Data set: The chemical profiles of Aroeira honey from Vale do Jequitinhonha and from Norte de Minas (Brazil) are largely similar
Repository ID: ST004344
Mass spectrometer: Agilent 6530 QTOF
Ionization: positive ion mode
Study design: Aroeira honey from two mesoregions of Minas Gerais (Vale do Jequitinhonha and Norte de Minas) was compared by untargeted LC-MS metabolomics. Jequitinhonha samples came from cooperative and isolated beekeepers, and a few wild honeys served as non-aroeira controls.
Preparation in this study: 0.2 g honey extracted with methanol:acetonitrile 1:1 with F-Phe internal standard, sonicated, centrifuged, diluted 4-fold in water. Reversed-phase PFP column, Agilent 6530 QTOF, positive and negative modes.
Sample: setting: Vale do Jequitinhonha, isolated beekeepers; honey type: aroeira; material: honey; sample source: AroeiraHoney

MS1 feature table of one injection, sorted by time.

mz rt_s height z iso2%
382.148 354 1.2e3 - -
339.156 355 3.1e3 - -
149.059 355 1.5e3 - -
543.179 355 1.1e3 - -
122.967 355 2.0e3 - -
297.242 356 2.0e3 1 -
263.093 356 1.4e3 - -
132.044 356 1.3e3 - -
132.081 356 1.1e3 - -
138.056 356 1.1e3 - -
121.029 356 2.3e3 - -
140.956 356 1.4e3 - -
315.158 356 1.4e3 - -
130.065 357 1.3e3 - -
383.146 357 3.5e3 1 -
351.119 357 2.8e3 1 -
161.060 357 1.7e3 - -
265.024 358 2.1e3 - -
229.155 358 1.1e3 - -
441.298 360 1.3e3 - -
194.082 360 1.1e3 - -
313.089 361 1.5e3 - -
353.171 361 1.5e3 - -
167.034 361 1.5e3 - -
134.943 361 1.1e3 - -
322.132 361 1.4e3 - -
141.002 361 1.3e3 - -
216.121 361 1.2e3 - -
109.944 362 1.1e3 - -
122.097 363 2.9e3 - -
121.030 363 2.3e3 - -
244.944 364 1.5e3 - -
149.063 364 1.7e3 - -
511.193 365 2.9e3 - -
493.183 365 1.4e3 - -
131.930 366 4.9e3 - -
137.964 366 1.2e3 - -
105.034 366 1.2e3 - -
308.114 367 2.1e3 - -
126.949 367 1.2e3 - -
194.118 368 3.2e3 1 -
216.123 368 1.1e3 - -
136.063 369 2.9e3 - -
315.155 369 1.3e3 - -
244.942 370 1.8e3 - -
490.192 371 3.9e3 1 -
365.132 371 2.3e3 1 -
324.145 371 2.3e3 - -
282.122 371 1.7e3 - -
311.075 371 1.5e3 - -
122.057 371 1.1e3 - -
392.287 371 1.1e3 - -
241.944 371 2.4e3 - -
110.009 371 2.1e3 - -
365.136 371 2.0e3 1 -
347.126 372 1.3e3 - -
113.964 372 3.0e3 - -
104.009 372 1.2e3 - -
109.944 373 1.4e3 - -
107.049 373 1.6e3 - -
318.155 374 2.1e3 - -
351.121 374 4.6e3 1 -
121.030 374 2.4e3 - -
180.103 374 1.5e3 - -
120.081 375 4.9e3 - -
312.135 375 3.1e3 - -
274.107 375 2.8e3 1 -
174.091 375 1.5e3 - -
220.099 375 3.3e3 - -
246.113 376 4.5e3 1 -
166.087 376 2.1e3 - -
135.045 376 1.7e3 - -
136.076 376 2.1e3 - -
365.106 376 1.4e3 - -
144.080 376 1.2e3 - -
162.130 376 1.2e3 - -
324.146 377 1.7e3 1 -
158.060 377 1.5e3 - -
143.073 377 2.0e3 - -
115.055 377 1.2e3 - -
142.067 377 1.1e3 - -
132.081 378 4.6e3 1 -
153.041 378 1.8e3 - -
323.124 378 1.5e3 - -
128.951 380 3.9e3 - -
152.981 381 1.7e3 - -
329.174 381 1.5e3 - -
339.156 381 2.1e3 1 -
127.074 381 1.1e3 - -
178.124 382 1.5e3 - -
107.070 382 1.1e3 - -
174.150 382 1.4e3 - -
311.076 383 4.3e3 1 -
232.097 383 1.9e3 - -
141.959 383 1.6e3 - -
144.103 383 1.2e3 - -
241.946 384 2.1e3 - -
243.120 384 1.1e3 - -
279.161 384 1.7e3 - -
297.239 384 1.1e3 - -
240.124 386 2.4e3 - -
170.996 386 1.5e3 - -
368.170 387 1.4e3 - -
141.003 387 1.3e3 - -
146.060 387 1.5e3 - -
120.046 388 1.5e3 - -
162.130 388 1.1e3 - -
265.024 388 1.4e3 - -
404.154 388 1.1e3 - -
136.076 389 2.0e3 - -
140.958 389 1.4e3 - -
138.967 389 1.2e3 - -
652.245 389 2.6e3 1 -
192.102 390 1.3e3 - -
216.979 390 1.5e3 - -
100.933 391 2.1e3 - -
190.086 391 1.7e3 - -
230.081 391 1.3e3 - -
412.092 391 3.0e3 1 -
143.058 391 2.3e3 - -
331.149 391 1.8e3 - -
276.055 392 3.2e3 - -
418.037 392 2.7e3 1 57
218.080 392 2.2e3 - -
150.092 392 2.0e3 - -
250.108 392 1.6e3 - -
228.102 392 1.6e3 - -
145.049 392 1.2e3 - -
424.049 392 1.2e3 - -
709.190 392 5.2e3 - -
144.080 392 3.2e3 - -
402.063 392 2.8e3 1 44
244.098 392 2.4e3 - -
1058.295 392 1.6e3 1 45
112.040 392 1.3e3 - -
274.108 393 2.7e3 - -
122.968 393 2.0e3 - -
204.100 393 1.2e3 - -
1006.363 393 1.2e3 - -
701.226 393 1.2e3 - -
186.092 393 1.1e3 - -
677.241 393 2.2e3 - -
710.194 394 1.9e3 - -
388.079 394 1.8e3 - -
266.130 394 1.8e3 - -
315.158 394 1.7e3 - -
127.040 394 3.6e3 - -
109.029 394 3.4e3 - -
464.063 394 2.4e3 - -
546.149 394 1.9e3 - -
292.028 394 1.7e3 - -
298.128 394 1.5e3 - -
222.112 394 1.5e3 - -
220.098 394 1.4e3 - -
167.034 394 1.4e3 - -
731.172 395 3.4e3 1 27
280.120 395 1.8e3 - -
368.098 395 1.7e3 - -
284.139 395 1.3e3 - -
678.242 395 1.2e3 - -
699.233 395 5.1e3 1 -
715.200 395 2.7e3 1 -
109.056 395 1.9e3 - -
752.150 395 1.8e3 - -
222.114 395 1.3e3 - -
382.059 396 3.3e3 - -
547.139 396 2.3e3 - -
117.058 396 2.3e3 - -
145.052 396 1.5e3 - -
230.080 396 1.5e3 - -
268.120 396 1.4e3 - -
896.243 396 1.3e3 - -
730.167 396 1.3e3 - -
682.251 396 1.1e3 - -
306.132 396 1.1e3 - -
501.159 396 1.1e3 - -
148.076 396 5.0e3 - -
106.068 396 4.6e3 - -
723.195 396 2.5e3 1 -
250.040 396 2.0e3 - -
721.216 396 2.0e3 1 -
855.272 396 2.0e3 1 -
753.157 396 1.7e3 - -
708.186 396 1.6e3 - -
734.187 396 1.4e3 - -
912.218 396 1.4e3 - -
1050.329 396 1.2e3 1 -
740.205 396 1.2e3 - -
421.061 396 1.2e3 - -
387.161 396 1.1e3 - -
332.112 397 5.1e3 1 -
529.152 397 5.0e3 - -
385.085 397 4.8e3 1 29
518.213 397 4.2e3 - -
701.215 397 3.9e3 1 -
188.068 397 3.9e3 - -
353.133 397 3.7e3 - -
367.098 397 3.5e3 - -
515.188 397 3.0e3 1 -
407.068 397 2.5e3 - -
